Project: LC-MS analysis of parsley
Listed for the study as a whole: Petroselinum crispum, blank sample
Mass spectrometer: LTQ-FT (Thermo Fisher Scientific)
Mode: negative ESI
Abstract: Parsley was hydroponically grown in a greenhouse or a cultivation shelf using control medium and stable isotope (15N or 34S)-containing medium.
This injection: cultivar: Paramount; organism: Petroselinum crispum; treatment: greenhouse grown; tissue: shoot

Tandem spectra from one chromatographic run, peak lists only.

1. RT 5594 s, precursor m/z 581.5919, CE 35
MAJOR [over 40%]: 281.0660 / 537.5559 / 561.2641 / 563.5314
MODERATE [10 to 40%]: 319.0715 / 381.1375 / 401.2621 / 497.3679 / 502.2702 / 512.8463 / 519.7159 / 521.4623 / 523.6566 / 543.2341 / 562.6518 / 564.4654
MINOR [up to 10%]: 265.1977 / 328.0503 / 331.0942 / 331.9531 / 357.1863 / 375.4282 / 451.6522 / 463.3663 / 465.2657 / 478.9919 / 483.5613 / 501.3943 / 514.5633 / 533.5729 / 535.1348 / 535.8907 / 539.4240 / 543.9937 / 553.3071 / 559.2145

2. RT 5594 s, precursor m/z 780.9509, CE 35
MAJOR [over 40%]: 480.9333 / 762.5525
MODERATE [10 to 40%]: 231.2755 / 281.0043 / 319.0514 / 331.3668 / 469.1829 / 550.1929 / 575.8306 / 581.0853 / 682.5973 / 704.2863 / 706.5356 / 712.3207 / 720.1782 / 737.7470 / 763.6674
MINOR [up to 10%]: 269.1875 / 311.1442 / 378.8284 / 387.9705 / 446.9211 / 466.4839 / 484.3972 / 495.5275 / 525.7128 / 534.1886 / 636.4501 / 696.0851 / 728.3698 / 730.4540 / 735.9744 / 736.6351 / 741.2182 / 744.7025 / 761.1479

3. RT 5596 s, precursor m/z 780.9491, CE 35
MAJOR [over 40%]: 580.9443 / 762.3660 / 763.3220
MODERATE [10 to 40%]: 281.2131 / 330.9523 / 380.8311 / 381.9732 / 397.2909 / 430.1929 / 478.2595 / 481.1653 / 518.8036 / 531.1047 / 554.5320 / 560.1607 / 583.5030 / 610.8053 / 622.3037 / 689.7510 / 704.9797 / 711.2693 / 718.7101 / 720.1447 / 724.5953 / 737.3643 / 744.1947 / 748.3954
MINOR [up to 10%]: 268.9726 / 275.0259 / 465.9793 / 469.2128 / 494.8290 / 643.7155 / 712.1973 / 736.1628 / 750.4285

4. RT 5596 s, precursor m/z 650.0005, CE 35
MAJOR [over 40%]: 603.5393 / 605.4351 / 631.3529 / 632.2852
MODERATE [10 to 40%]: 368.4415 / 395.3105 / 490.7327 / 516.0521 / 560.3945 / 565.3954 / 570.5200 / 575.2586 / 584.8694 / 587.5870 / 589.3220 / 593.2128 / 595.3240 / 606.0657 / 606.7698 / 613.4880 / 615.3197
MINOR [up to 10%]: 200.8914 / 297.2918 / 319.8500 / 347.4177 / 357.1297 / 376.0297 / 383.3593 / 481.3526 / 521.8627 / 555.0273 / 563.0948 / 591.6462 / 607.3864 / 632.8900 / 634.3969

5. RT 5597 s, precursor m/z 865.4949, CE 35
MAJOR [over 40%]: 549.7163 / 617.0716 / 761.5757 / 781.1761 / 830.0075 / 848.3939
MODERATE [10 to 40%]: 496.4927 / 505.0302 / 529.3806 / 538.6849 / 568.3339 / 572.4434 / 582.6934 / 595.2651 / 631.4532 / 659.8812 / 716.1885 / 720.5622 / 743.1907 / 773.0052 / 786.9383 / 796.4742 / 799.6810 / 802.2952 / 805.5959 / 819.7016 / 820.5666 / 821.9888 / 822.6440 / 845.1906 / 846.0645 / 852.6403
MINOR [up to 10%]: 544.5269 / 611.3412 / 670.5788 / 803.0914

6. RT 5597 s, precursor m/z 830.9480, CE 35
MAJOR [over 40%]: 318.8884 / 481.0522 / 519.0031 / 531.0291 / 577.5209 / 605.8406 / 787.2791 / 812.6450 / 815.7642
MODERATE [10 to 40%]: 326.3297 / 358.0496 / 369.1324 / 380.2485 / 382.4544 / 494.3028 / 504.5255 / 522.9695 / 538.7033 / 561.2980 / 574.3035 / 588.3891 / 598.5746 / 660.9312 / 679.9483 / 680.8173 / 703.1612 / 751.5764 / 762.4355 / 763.0724 / 764.4037 / 784.4779 / 786.0829 / 789.6309 / 810.9794
MINOR [up to 10%]: 587.0338 / 655.3946

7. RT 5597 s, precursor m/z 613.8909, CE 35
MAJOR [over 40%]: 553.3385 / 595.4057
MODERATE [10 to 40%]: 257.1646 / 324.3633 / 335.1775 / 355.4318 / 423.4009 / 425.5167 / 427.4240 / 439.3941 / 453.2248 / 461.3364 / 464.4614 / 491.3685 / 513.2050 / 523.4454 / 527.3597 / 533.2105 / 535.3122 / 537.3199 / 556.5296 / 568.4101 / 570.2818 / 577.1907 / 596.0357 / 596.7376 / 599.2491
MINOR [up to 10%]: 194.8497 / 200.9919 / 331.3906 / 521.4863 / 529.7958 / 534.4256 / 538.2487 / 551.5092 / 594.1371

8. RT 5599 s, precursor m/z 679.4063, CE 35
MAJOR [over 40%]: 211.2417 / 635.1752
MODERATE [10 to 40%]: 249.2234 / 429.1107 / 447.1344 / 660.5794 / 661.3519 / 661.9910
MINOR [up to 10%]: 253.2114 / 440.9868 / 443.4988 / 485.2277 / 493.4657 / 509.5764 / 616.7975 / 621.3828 / 633.0096 / 635.8953 / 643.3633 / 645.5004

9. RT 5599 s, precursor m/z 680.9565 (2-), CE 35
MAJOR [over 40%]: 211.3308 / 249.1125 / 636.3149 / 662.3491 / 663.3104
MODERATE [10 to 40%]: 212.1207 / 213.2566 / 250.2639 / 280.9580 / 290.2368 / 331.2288 / 353.1229 / 380.9897 / 430.1776 / 447.3505 / 448.3716 / 519.0706 / 532.4925 / 546.1979 / 563.4176 / 634.1716 / 635.1507 / 644.7941 / 647.5786 / 661.0076
MINOR [up to 10%]: 243.1775 / 398.1602 / 407.2036 / 508.3216 / 538.6407 / 556.2897 / 591.4070 / 605.1794 / 619.7039 / 621.8332 / 633.2793

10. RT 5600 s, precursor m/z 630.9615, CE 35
MAJOR [over 40%]: 279.2147
MODERATE [10 to 40%]: 281.0416 / 331.0317 / 481.2249 / 563.2753 / 585.3121 / 612.2013
MINOR [up to 10%]: 199.2430 / 201.1978 / 213.1357 / 285.3268 / 368.0060 / 381.0190 / 448.4607 / 458.1048 / 476.2979 / 485.4942 / 492.3685 / 540.8760 / 547.8992 / 553.3520 / 567.3096 / 568.0190 / 570.2587 / 571.3710 / 572.6995 / 573.4477 / 583.9503 / 586.3565 / 587.6282 / 613.2270 / 614.2587

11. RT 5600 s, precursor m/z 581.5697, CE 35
MAJOR [over 40%]: 537.2587 / 563.5275
MODERATE [10 to 40%]: 281.0577 / 319.0218 / 381.2054 / 421.4022 / 493.5483 / 521.3767 / 523.2461 / 535.2911 / 538.5851 / 562.6402 / 564.3412
MINOR [up to 10%]: 169.0267 / 231.1632 / 325.3452 / 330.9113 / 375.3773 / 381.9802 / 397.7218 / 423.3918 / 430.8095 / 449.7352 / 469.5294 / 472.9670 / 477.2350 / 479.5308 / 491.3228 / 497.4633 / 505.3163 / 509.4987 / 519.4714 / 525.1729 / 531.4374 / 545.1854 / 551.4892

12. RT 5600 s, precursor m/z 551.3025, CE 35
MAJOR [over 40%]: 431.2917 / 533.3989
MODERATE [10 to 40%]: 285.0597 / 467.3094 / 483.2481 / 507.3385 / 532.5900
MINOR [up to 10%]: 201.1451 / 296.0798 / 391.3904 / 423.2935 / 487.7192 / 504.8788 / 505.9276 / 515.2916 / 531.0721 / 534.0926

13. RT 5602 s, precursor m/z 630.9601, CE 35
MAJOR [over 40%]: 279.3308
MODERATE [10 to 40%]: 280.1767 / 563.1068 / 612.0834 / 613.1387
MINOR [up to 10%]: 198.9152 / 199.8350 / 225.1078 / 281.0680 / 381.0182 / 431.0318 / 436.3698 / 447.7941 / 476.4002 / 525.2848 / 551.6310 / 564.9315 / 585.1584 / 587.3172 / 602.8872

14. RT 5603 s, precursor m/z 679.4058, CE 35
MAJOR [over 40%]: 211.1484 / 249.3100 / 635.2063 / 661.5106
MODERATE [10 to 40%]: 429.3187 / 447.2932 / 485.2801 / 619.5099 / 632.8400
MINOR [up to 10%]: 352.1537 / 442.4234 / 482.6730 / 524.7932 / 533.5154 / 582.2346 / 593.3815 / 605.1994 / 617.8466 / 651.1401 / 659.0067 / 660.8000

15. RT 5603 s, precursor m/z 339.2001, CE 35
MAJOR [over 40%]: 183.0399
MODERATE [10 to 40%]: 198.1169 / 295.1252 / 321.2954
MINOR [up to 10%]: 169.9838 / 184.0793 / 275.2261 / 279.1265

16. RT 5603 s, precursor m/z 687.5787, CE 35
MAJOR [over 40%]: 641.6417
MODERATE [10 to 40%]: 655.3691
MINOR [up to 10%]: 319.9808 / 347.2866 / 431.3693 / 583.4201 / 643.5069 / 651.2256 / 667.1821 / 669.5276 / 670.5962

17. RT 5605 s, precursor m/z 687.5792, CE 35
MAJOR [over 40%]: 641.5231
MINOR [up to 10%]: 423.4801 / 627.4824 / 642.9916 / 655.5580 / 659.5436 / 668.6945 / 669.5236

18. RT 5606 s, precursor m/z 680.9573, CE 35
MAJOR [over 40%]: 636.2842 / 662.5730
MODERATE [10 to 40%]: 211.2499 / 212.2145 / 219.1071 / 249.1843 / 280.9306 / 339.1282 / 381.1321 / 419.2557 / 424.0935 / 429.3546 / 430.5155 / 448.2603 / 449.3364 / 485.2284 / 490.3259 / 519.3523 / 535.4080 / 596.5504 / 601.2274 / 619.3328 / 621.3572 / 634.3257 / 646.5595 / 663.3881
MINOR [up to 10%]: 349.9561 / 436.4897 / 504.6774 / 538.4645 / 575.1376 / 605.2744 / 612.6151 / 616.6069 / 617.2510 / 645.7053

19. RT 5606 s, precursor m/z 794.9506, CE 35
MAJOR [over 40%]: 731.0057 / 748.4938
MINOR [up to 10%]: 710.5244 / 747.8730

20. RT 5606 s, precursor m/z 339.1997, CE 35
MAJOR [over 40%]: 183.0232 / 321.2139
MODERATE [10 to 40%]: 295.0999
MINOR [up to 10%]: 184.0033 / 197.9963 / 239.1707 / 275.3241 / 277.2405 / 297.2679 / 323.2506

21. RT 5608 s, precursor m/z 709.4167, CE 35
MAJOR [over 40%]: 279.2785
MODERATE [10 to 40%]: 277.2239 / 447.2844
MINOR [up to 10%]: 431.1340 / 449.3010

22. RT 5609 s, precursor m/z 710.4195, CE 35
MAJOR [over 40%]: 279.1825
MODERATE [10 to 40%]: 280.3275 / 447.2852
MINOR [up to 10%]: 277.3062 / 431.2379 / 449.2602 / 691.6078

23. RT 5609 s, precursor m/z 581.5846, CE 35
MAJOR [over 40%]: 521.4536 / 537.5562 / 563.4793
MODERATE [10 to 40%]: 268.9698 / 281.0858 / 331.1214 / 381.1038 / 465.3677 / 493.5458 / 519.5379 / 527.6544 / 544.2642 / 545.5650 / 547.4901 / 564.4237
MINOR [up to 10%]: 212.8533 / 219.2674 / 288.2484 / 318.8017 / 333.0765 / 367.2896 / 406.1191 / 451.1677 / 466.6751 / 477.5603 / 487.2568 / 497.3533 / 507.8057 / 513.4155 / 517.4257 / 523.2795 / 538.6774 / 551.7181 / 561.3475 / 565.3161 / 572.0379

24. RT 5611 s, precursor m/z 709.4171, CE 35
MAJOR [over 40%]: 279.2416
MODERATE [10 to 40%]: 277.2191
MINOR [up to 10%]: 431.2466 / 447.2441 / 449.3147 / 691.5837

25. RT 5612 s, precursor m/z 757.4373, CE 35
MAJOR [over 40%]: 679.0829 / 709.3742
MODERATE [10 to 40%]: 279.2755 / 412.2589 / 525.5817 / 592.2823 / 611.3137 / 619.5710 / 670.5991 / 677.7293 / 680.4342 / 687.3220 / 703.6442 / 707.8044 / 711.2707 / 724.6898 / 736.8680 / 738.1341 / 739.2379
MINOR [up to 10%]: 245.1028 / 296.3039 / 381.7758 / 427.3068 / 443.9860 / 485.3142 / 507.5717 / 527.4216 / 593.1986 / 653.1312 / 669.0500 / 673.3246 / 694.0493 / 713.9658 / 718.6027 / 729.4601 / 748.5698

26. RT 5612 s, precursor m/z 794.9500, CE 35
MAJOR [over 40%]: 730.9442 / 748.4157
MINOR [up to 10%]: 774.8575 / 777.3056

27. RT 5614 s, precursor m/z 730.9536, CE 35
MAJOR [over 40%]: 281.0331 / 687.7020 / 712.5895 / 713.5629
MODERATE [10 to 40%]: 219.0410 / 255.0595 / 327.9274 / 343.3488 / 345.0818 / 356.3835 / 368.9937 / 381.0965 / 381.9888 / 419.0655 / 431.1320 / 449.3580 / 469.0902 / 480.9120 / 533.4201 / 648.9750 / 654.4974 / 673.2774 / 684.5989 / 693.3841 / 694.6637 / 699.1672 / 703.2717
MINOR [up to 10%]: 375.8260 / 476.3942 / 543.4819 / 656.6797 / 663.3640 / 665.4363 / 667.4026 / 682.7322 / 698.3679

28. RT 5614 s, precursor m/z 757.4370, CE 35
MAJOR [over 40%]: 679.4699
MODERATE [10 to 40%]: 423.2058 / 437.3149 / 502.6816 / 512.9504 / 568.5076 / 610.9023 / 639.1104 / 643.4926 / 645.5513 / 673.1606 / 676.4435 / 678.8655 / 687.0408 / 695.4207 / 711.3362 / 713.3214 / 727.2424 / 737.0092 / 738.3079 / 739.4561 / 742.1797
MINOR [up to 10%]: 243.1759 / 280.1026 / 447.1943 / 467.3832 / 485.2458 / 495.8314 / 519.4263 / 522.2385 / 579.4131 / 599.5164 / 699.2170 / 702.7465 / 721.2299 / 740.4505

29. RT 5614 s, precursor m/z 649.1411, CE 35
MAJOR [over 40%]: 605.1909
MODERATE [10 to 40%]: 587.8256 / 603.4251 / 631.4798
MINOR [up to 10%]: 479.2518 / 489.2325 / 503.4209 / 544.8411 / 548.1740 / 562.8329 / 579.6010 / 589.3702 / 594.9328 / 622.4189 / 630.6807

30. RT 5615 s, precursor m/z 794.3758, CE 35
MAJOR [over 40%]: 748.3926
MINOR [up to 10%]: 776.1734
